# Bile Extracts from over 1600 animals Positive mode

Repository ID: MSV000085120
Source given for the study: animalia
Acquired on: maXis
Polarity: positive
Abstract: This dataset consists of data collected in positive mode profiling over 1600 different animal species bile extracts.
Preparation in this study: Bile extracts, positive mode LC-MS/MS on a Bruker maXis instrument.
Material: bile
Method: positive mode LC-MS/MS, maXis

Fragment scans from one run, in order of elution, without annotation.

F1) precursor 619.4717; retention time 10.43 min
251.1226	100
619.4683	33
249.1079	22
617.5193	12
252.1283	10
617.4458	8
540.0067	7
477.9988	7
248.0901	7
247.0868	6
251.0440	5
252.1038	5
616.4457	5

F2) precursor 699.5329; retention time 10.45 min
699.5334	100
317.2067	59
318.2131	13
628.5242	7
419.2925	5
697.5212	5
697.5750	4
318.1730	4
629.5384	4
319.2104	4
317.1481	4
696.5788	3
696.4800	3
514.4661	3

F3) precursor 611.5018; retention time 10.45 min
329.2406	100
362.3051	87
247.0903	77
611.5021	54
343.2222	52
330.2425	40
325.2093	39
363.3044	38
609.4725	33
327.2226	24
140.0589	20
331.2572	19
609.3949	18
593.4954	15
334.2531	15
177.1661	14
608.5143	14
226.1313	14
239.1058	13
594.5764	13
307.2017	13
225.1541	12

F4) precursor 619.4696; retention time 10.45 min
251.1240	100
249.1075	42
619.4746	33
617.5176	21
252.1274	15
540.0012	14
617.4798	12
477.9804	7
248.0995	7
247.0902	6
331.9533	5

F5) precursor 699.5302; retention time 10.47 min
699.5279	100
317.2060	50
318.2087	10
628.5443	4
405.3109	4
697.5857	4
697.5489	3
419.2918	2

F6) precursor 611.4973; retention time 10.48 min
329.2437	100
362.3077	96
611.5011	51
247.0945	43
330.2425	41
325.2148	37
327.2279	28
343.2257	27
330.2690	25
331.2758	19
609.5161	18
325.1896	17
331.2268	17
109.0935	17
137.1384	17
334.2856	17
609.4454	16
140.0579	15
608.5284	15
609.4930	15
327.1784	14
608.4372	13

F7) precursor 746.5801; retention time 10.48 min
678.5994	100
679.5916	50
377.2306	47
743.6066	32
746.5707	32
744.5950	24
378.2194	17
378.1872	11
376.1858	11
369.3383	11
379.2168	10
680.5942	10
381.1731	9
375.1851	9
379.2448	8
193.1167	8
377.1299	8
377.1647	7
167.0685	7
265.1437	7
700.5640	7
359.2166	7

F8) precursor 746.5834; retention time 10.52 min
678.5942	100
377.2292	54
743.5986	49
679.6063	45
746.5781	41
744.6340	28
744.5717	25
378.2291	23
375.2080	21
379.2121	21
378.1923	12
237.1370	12
377.1471	12
376.1806	11
709.3666	11
374.2011	9
742.6083	9
369.3407	8
679.5011	8
152.0436	7
359.2142	7
680.6033	7

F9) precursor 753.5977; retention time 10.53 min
469.3282	100
753.6016	44
470.3290	36
751.5817	8
709.3784	6
469.2371	5
616.5607	4

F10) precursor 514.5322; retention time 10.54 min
514.5316	100
256.2566	7
283.2464	2
512.5166	2
274.2671	2
469.8446	2
256.2953	2
185.1425	2
512.4341	2

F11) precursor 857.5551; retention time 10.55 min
721.5773	100
722.5756	55
353.2258	43
723.5820	13
719.5356	13
855.6696	10
475.3261	8
854.6697	8
720.5674	8
354.2074	7
721.4171	7
354.2343	6
351.2187	6
353.1774	6
674.5695	5
855.7589	5
723.5381	5
855.5888	5
131.0864	5
319.2244	5
474.3136	4
791.6147	4

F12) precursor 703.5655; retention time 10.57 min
703.5711	100
701.5461	80
317.2000	62
419.2924	37
700.5365	28
701.4765	26
319.2208	24
700.5833	20
321.2245	13
184.0685	13
700.4630	11
335.1780	11
318.2098	10
301.2193	8
420.2969	8
635.5847	8
700.3818	7
701.4003	7
335.1158	7
447.3928	6
251.1068	6
421.2516	6

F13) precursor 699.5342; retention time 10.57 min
699.5335	100
317.2045	66
419.2874	50
697.5767	32
696.5804	30
261.1124	28
514.4615	24
319.2159	20
318.2148	19
630.4629	13
255.2099	13
195.0954	13
668.6051	11
184.0694	10
629.4580	10
563.4529	9
161.1292	9
398.2883	9
97.0965	9
642.5789	9
420.2929	8
332.1277	8

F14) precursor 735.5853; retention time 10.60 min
733.5648	100
668.5920	75
735.5883	48
351.2520	40
669.5949	39
367.2033	23
733.4199	18
732.5646	15
195.0966	12
352.2532	12
350.2409	10
349.2259	9
211.0599	9
369.2271	7
211.0958	7
670.5544	7
670.5951	6
491.3293	6
369.2091	6
183.0580	6
352.2195	6
365.1961	6

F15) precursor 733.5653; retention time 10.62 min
733.5728	100
668.5928	45
351.2483	38
669.5946	17
731.5718	14
367.1891	6
730.6089	5
352.2467	5
349.2476	5
729.6058	5
731.6667	4
365.1887	4
349.2214	4
195.0957	3
181.0733	3
669.3932	3
369.3331	3
669.4952	3
163.1449	3
668.4481	3
109.0950	2
477.3269	2

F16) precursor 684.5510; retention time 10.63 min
616.5625	100
617.5670	29
682.6378	9
615.5248	8
617.4548	8
616.4142	8
618.5812	8
682.5388	7
618.5153	6
681.5930	6
681.5107	6
531.3735	5
251.1226	5
220.2058	5
194.0902	5
681.7020	4
315.1680	4
311.1235	4
369.3095	4
109.1030	4
316.1361	4
618.4823	4

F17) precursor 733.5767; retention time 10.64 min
733.5721	100
668.5927	52
351.2518	30
669.5963	21
731.5891	11
731.5486	10
352.2501	8
730.5867	8
367.2165	7
730.6209	6
668.4811	6
365.1995	5
353.2619	4
405.3037	4
211.0919	3
477.3085	3
349.2272	3
365.2362	3
573.4836	3
669.4963	2
369.3433	2
351.1579	2

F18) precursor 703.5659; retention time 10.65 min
703.5658	100
701.5491	87
319.2171	38
317.2066	37
700.6020	22
321.2407	20
184.0728	20
700.5521	14
318.2080	14
337.1915	14
339.1784	11
338.1928	10
369.3499	9
320.2263	9
405.3074	9
634.5880	9
634.5119	8
701.4375	8
338.1568	8
335.1840	7
263.1586	7
701.3603	7

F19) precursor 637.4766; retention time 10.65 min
269.1360	100
637.4861	50
616.5873	34
598.5693	20
617.5920	14
270.1378	13
634.5302	10
267.1164	9
635.5696	8
616.5048	8
599.5906	8
635.5061	8
266.1559	7
634.5693	7
635.4644	7
250.2453	6
361.3136	6
615.5668	6
268.2949	6
96.0779	6
362.3223	5
598.5220	5

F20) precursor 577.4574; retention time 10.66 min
209.1121	100
577.4565	30
575.4937	11
210.1161	9
264.2640	7

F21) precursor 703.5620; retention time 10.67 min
703.5613	100
701.5460	66
319.2225	30
317.2050	14
184.0699	12
419.2874	9
321.2295	9
700.5912	9
318.2160	8
700.5596	7
317.1685	7
337.1980	6
336.2018	4
406.2968	4
339.1826	4
139.0406	3
335.1576	3
701.3416	3
615.5219	3
320.2144	3
315.1969	3
338.1932	3

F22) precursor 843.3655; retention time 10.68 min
843.3616	100
825.3473	25
704.5695	23
703.5651	19
826.3538	19
158.9603	16
705.5645	12
841.6359	11
827.3562	11
840.6050	9
704.6262	9
321.2279	8
840.6825	7
642.5836	7
322.2359	7
706.5916	6
828.3581	6
707.5776	6
839.6360	6
437.2879	5
773.6096	4
405.2288	4

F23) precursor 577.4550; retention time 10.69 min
209.1122	100
577.4568	22
210.1129	17
264.2693	6
575.4964	5
211.0922	4

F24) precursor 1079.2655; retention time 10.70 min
1079.2632	100
1077.2629	100
1077.1016	10
1077.0485	8
158.9609	7
357.0751	6
226.9517	6
356.0513	5
372.0910	5
371.1000	4
301.0488	4
355.0636	4
410.2282	4

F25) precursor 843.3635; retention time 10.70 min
843.3682	100
705.5840	39
825.3693	27
703.5454	24
826.3759	18
840.6982	14
704.5591	14
827.3517	12
158.9545	12
841.6691	11
706.5789	11
319.2278	10
704.4840	10
369.3376	9
184.0746	9
839.6152	9
840.5487	9
706.5440	9
321.2340	8
709.5912	8
841.6014	7
317.2061	7

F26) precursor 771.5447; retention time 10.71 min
703.5632	100
704.5623	49
705.5778	48
701.5652	32
705.5046	28
701.5117	25
702.5568	20
769.5402	18
437.3001	16
407.2077	15
703.4349	14
405.1801	13
706.5674	12
321.2414	12
702.4825	11
317.2055	11
401.2258	11
405.2574	11
319.2100	10
769.6210	10
769.5889	9
706.5323	9

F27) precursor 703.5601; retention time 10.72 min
701.5437	100
703.5588	93
319.2219	49
317.2054	37
701.4348	12
318.2073	9
321.2388	8
700.5880	7
320.2190	5
405.3156	5

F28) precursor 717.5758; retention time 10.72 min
717.5656	100
353.2264	75
437.2922	35
351.2126	34
349.1878	16
715.5400	14
715.6226	10
714.6201	10
715.5844	9
352.2153	7
307.2232	6
715.4418	6
349.1544	6
346.1712	5
331.1853	5
319.2292	5
321.2454	5
184.0687	5
337.2154	5
335.2098	4
438.3041	4
419.2803	4

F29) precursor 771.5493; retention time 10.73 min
703.5608	100
704.5685	39
701.5359	35
705.5621	30
702.5508	22
704.5002	20
437.2979	19
319.2162	16
769.6165	15
706.5716	12
321.2412	12
769.5493	10
705.4932	9
405.2291	9
768.7554	9
405.2017	7
317.1917	7
335.2034	6
403.2107	6
301.2126	6
401.1898	6
320.2320	5

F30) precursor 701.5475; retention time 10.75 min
701.5469	100
319.2221	32
317.2044	21
320.2231	6
699.5818	6
699.5263	6
321.2379	6
318.2076	5
405.3103	5
331.1747	3
184.0676	3
698.5518	2
406.3111	2
318.1465	2
516.4415	1
335.2195	1

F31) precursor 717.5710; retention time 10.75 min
353.2267	100
717.5681	88
351.2121	55
437.2987	36
715.5807	30
715.5508	28
349.1820	24
714.5979	16
715.4871	15
352.2133	15
347.1769	14
319.2236	11
161.1319	9
714.5277	9
350.2040	8
348.1765	7
221.1110	7
207.0915	7
215.1779	7
149.1255	7
109.0923	7
591.4057	6

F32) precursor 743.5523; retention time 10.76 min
743.5579	100
375.2118	92
741.5322	48
741.6213	42
377.2182	38
373.1936	36
376.2169	27
374.2018	17
235.0883	12
377.1761	11
740.5969	11
677.5455	10
376.1451	10
369.3448	8
379.2486	8
741.4436	8
264.2662	7
703.5637	7
373.1389	7
378.2213	7
307.1792	7
156.1238	6

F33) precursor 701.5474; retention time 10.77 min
701.5488	100
319.2189	30
317.2061	18
320.2259	8
321.2350	7
699.5504	6
184.0707	5
331.1828	3
405.2965	3
406.3162	2
698.5754	2
335.1937	2
318.2060	2
317.1278	1

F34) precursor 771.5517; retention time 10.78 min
703.5587	100
701.5437	62
702.5507	48
705.5706	26
704.5694	21
769.5989	20
704.5273	18
319.2177	17
401.2332	14
405.2257	12
403.2396	9
407.2335	9
768.6411	8
701.4400	8
705.4416	8
769.5328	7
728.4750	7
403.2068	7
401.1898	7
369.3420	7
320.2227	7
704.4235	7

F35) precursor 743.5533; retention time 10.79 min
375.2101	100
373.1995	55
377.2206	52
741.6123	43
741.5675	38
378.2283	19
701.5574	19
319.2186	18
376.2120	15
678.5857	14
374.1873	13
701.4843	12
375.1263	12
686.6028	11
674.5543	11
379.2471	11
703.5314	11
327.2177	10
384.3344	10
679.5615	10
611.5001	10
245.1157	9

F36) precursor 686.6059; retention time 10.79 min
686.6075	100
619.5260	28
620.5201	9
616.5638	8
616.5059	6
321.1918	4
684.6596	4
617.5581	4
615.5075	4
617.5091	4
684.6118	4
319.1434	3
615.5442	3
322.2000	3
251.1572	3
329.2458	3
618.5517	3
305.1920	3
321.1617	3
184.0715	3
345.2177	3
320.1874	3

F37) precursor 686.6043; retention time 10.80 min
686.6036	100
619.5219	29
620.5278	10
184.0688	7
616.5632	6
684.5959	6
617.5773	3
615.5095	3
683.5898	3
321.1578	3
684.5350	3
320.1754	3
621.5323	3
618.5591	2
587.4823	2
619.4352	2
683.5610	2
618.5049	2
184.0244	2
543.4503	2
264.2673	2
300.2889	2

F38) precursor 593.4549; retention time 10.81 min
225.1060	100
226.1115	12
591.5217	9
264.2667	8

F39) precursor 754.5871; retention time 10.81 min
686.6064	100
687.6037	40
688.6188	18
619.5193	10
689.6296	5
687.5081	5
620.5350	5
469.3271	5
752.6011	5
387.2091	5
754.5887	4

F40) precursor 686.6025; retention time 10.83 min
686.6047	100
619.5226	12
620.5125	4
184.0682	3
616.5587	3
684.5876	3
617.5609	2
109.0952	2
320.1922	1
322.1973	1
615.5316	1
618.5124	1
684.6587	1
618.4093	1
621.5245	1
668.5826	1
629.5421	1
619.4160	1
621.4590	1
683.4949	1
684.7397	1
373.3076	1

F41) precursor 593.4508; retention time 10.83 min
225.1072	100
593.4531	23
226.1106	8
264.2706	5

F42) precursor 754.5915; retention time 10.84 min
686.6027	100
687.6096	44
688.6129	36
689.6188	10
754.5955	4
709.5955	4
751.6017	4

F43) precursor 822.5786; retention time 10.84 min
686.6044	100
687.6056	53
688.6184	34
820.6635	9
820.6181	7
820.5393	7
689.5840	7
819.5999	6
689.6176	6
451.2656	5

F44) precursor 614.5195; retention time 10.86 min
614.5129	100
364.3154	47
331.2552	27
365.3186	15
364.2510	9
329.2441	9
612.5166	7
327.2225	7
332.2469	6
612.4769	6
365.2853	5
611.5153	5
305.2359	4
246.1092	4
582.4891	4
392.3396	4
250.2516	4
245.1152	4
611.4920	4
612.6133	4
597.5101	4
364.2217	4

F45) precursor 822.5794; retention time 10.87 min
686.6019	100
688.6097	42
687.6215	33
687.5797	26
686.5103	17
689.6191	10
819.6249	9
819.5735	8
451.2452	7
820.5874	7
820.6843	7
453.2392	7
688.5117	5
135.1115	5
690.6031	5
226.9564	4
155.0262	4
455.2420	4
387.2108	4

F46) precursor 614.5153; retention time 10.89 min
614.5167	100
331.2576	71
364.3223	25
332.2589	17
245.1108	16
612.5655	12
612.5071	10
612.4656	10
365.3277	8
336.2943	6
308.2870	6
247.0526	6
249.1088	5
362.2965	5
255.2869	5
596.5392	5

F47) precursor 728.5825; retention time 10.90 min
660.5889	100
662.6083	86
661.5934	44
357.2036	30
663.5958	30
660.5198	24
725.5538	13
726.5519	12
661.5205	11
593.4503	11
728.5783	9
726.6905	7
663.5266	7
685.4381	7
662.4845	7
686.4407	6
685.4155	6
660.4227	5
726.6207	5
359.1741	5
593.5001	4
358.2006	4

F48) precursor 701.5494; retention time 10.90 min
701.5506	100
319.2234	61
699.5904	22
699.5297	17
331.1895	16
698.5849	14
321.2345	13
333.2001	11
184.0695	11
320.2242	10
317.2050	10
335.1737	8
405.3147	8
601.4900	8
333.1664	7
334.1807	7
666.5662	7
336.1847	6
699.4563	6
336.2110	6
363.2882	5
318.2218	5

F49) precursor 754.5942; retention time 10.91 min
686.6044	100
387.2145	76
687.6135	48
688.6067	37
388.2172	21
689.6219	17
687.5494	15
751.5797	13
752.6146	10
389.2047	8
754.5857	7
383.2404	7
708.5984	7
618.5834	7
619.5136	7
752.5105	5
750.5714	5
690.6375	5
688.4982	5
689.5077	4
619.4615	4
709.5991	4

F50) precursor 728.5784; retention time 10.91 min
660.5903	100
662.6080	86
661.5891	46
357.2016	30
663.6107	30
593.4841	15
662.5179	13
358.2077	11
657.5975	10
726.5578	10
361.2075	10
685.4365	9
725.5436	9
686.4547	8
726.6138	7
594.4849	6
447.3415	6
663.4877	6
687.4498	5
361.1566	5
543.5118	5
661.4348	5

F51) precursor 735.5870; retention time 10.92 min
735.5929	100
733.5748	48
351.2494	37
733.5251	24
365.2084	15
668.5949	15
437.3053	15
352.2583	10
732.5758	9
733.4606	9
478.3307	8
351.2009	8
732.6105	8
211.0924	8
367.2058	7
579.4327	7
366.2081	7
438.2968	7
369.2242	7
664.6074	7
353.2371	7
451.2959	6

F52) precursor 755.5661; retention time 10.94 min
387.2133	100
686.6042	70
688.6286	42
755.5580	41
687.6046	36
388.2145	26
355.0755	18
299.0611	18
167.0517	15
415.0405	14
689.6043	12
383.2368	11
753.6198	10
239.0899	10
300.0644	10
168.0569	10
391.2109	9
359.0272	9
688.5419	9
618.5767	8
690.6176	8
752.5745	8

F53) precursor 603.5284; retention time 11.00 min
603.5251	100
601.4962	23
233.1146	16
235.1238	7
544.5275	7
264.2476	6
238.1454	5
600.5522	5
181.0800	4
524.4260	4

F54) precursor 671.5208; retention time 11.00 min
603.5315	100
604.5114	31
603.4227	10
669.5504	10
605.5268	10
668.5646	9
305.1622	6
604.4490	6
303.1331	4
282.2770	4
95.0790	4
155.1783	4
601.4941	4
307.2050	4
667.5599	4
668.4244	4
301.2202	4
669.6883	4

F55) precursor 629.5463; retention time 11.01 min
629.5454	100
627.5249	27
264.2754	11
347.2913	8
264.2596	8
626.6455	6
627.4738	6
250.2563	6
615.5511	5
135.1160	5
589.5098	5
365.3485	5

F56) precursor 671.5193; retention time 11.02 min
603.5330	100
604.5308	83
669.5959	29
668.6065	14
605.5471	14
603.4368	13
327.2314	11
669.5280	10
668.5263	10
306.2428	8
302.1464	8
602.5154	7
669.2845	7
669.7004	7
184.0706	7
369.3417	6
245.1891	6
279.1302	6
111.1127	6
357.2401	5

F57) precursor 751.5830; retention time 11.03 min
751.5888	100
295.1526	65
383.2389	59
663.4960	49
223.1246	42
664.4963	29
686.6136	28
749.5900	25
365.2281	25
335.2195	24
296.1583	20
747.5954	19
686.5783	19
703.5638	19
748.5840	18
367.2397	17
749.5444	16
384.2316	15
195.0926	14
381.2142	14
563.4388	13
748.5364	12

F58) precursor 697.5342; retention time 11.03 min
629.5494	100
630.5556	56
333.2019	34
631.5721	18
331.1922	7
695.5827	7
630.4533	6
631.5133	6
319.2236	6
369.3457	6
632.5825	5
441.3355	5
631.4676	5
329.1699	5
695.5173	4
327.1844	4
694.5422	4
333.1273	4
695.7159	4

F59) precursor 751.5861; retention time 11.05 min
751.5852	100
295.1483	62
663.4974	45
223.1272	45
749.5866	35
383.2400	35
335.2195	27
365.2303	25
686.6046	24
748.5850	20
664.4957	19
381.2314	14
687.6141	12
369.3395	12
367.2416	12
703.5694	11
387.2116	11
195.0956	10
749.5271	10
296.1469	10
336.2223	10
221.1117	8

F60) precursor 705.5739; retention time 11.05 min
703.5669	100
705.5824	87
319.2234	56
321.2398	34
702.5479	27
335.1786	18
333.1953	16
320.2229	13
334.1986	13
184.0718	12
337.2145	7
339.1932	7
336.1611	6
703.3307	5
184.0376	5
369.3530	5
235.1572	5
118.0816	4

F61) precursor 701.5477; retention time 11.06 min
333.2014	100
701.5548	84
630.5618	46
319.2211	45
335.1821	30
334.2061	24
631.5753	23
184.0751	17
320.2245	15
321.2408	12
333.1462	11
331.1812	11
699.5787	7
321.1915	6
632.5229	6
630.4683	6
184.0524	6
699.5075	6
317.2066	6
333.1004	5
699.6523	5
319.1331	5

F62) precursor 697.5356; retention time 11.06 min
629.5435	100
630.5627	66
333.1943	40
631.5747	19
695.5515	16
694.5205	10
369.3337	9
629.4345	8
331.1817	8
327.2305	7
632.5760	7
217.1877	6
351.2650	6
332.1899	6
694.5728	5
695.4917	5
515.4462	5
332.2511	5
359.2632	5
97.0592	5
137.1338	5
327.1805	4

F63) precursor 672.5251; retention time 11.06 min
603.5300	100
604.5340	49
670.6021	25
669.5941	20
184.0674	18
669.5475	17
291.1917	11
307.1833	10
147.1186	8
605.5537	7
603.3552	7
670.5340	7
284.1440	6
184.0371	6
571.5296	6
601.5164	6
283.1926	6
359.2634	6
605.5117	6
292.2623	5
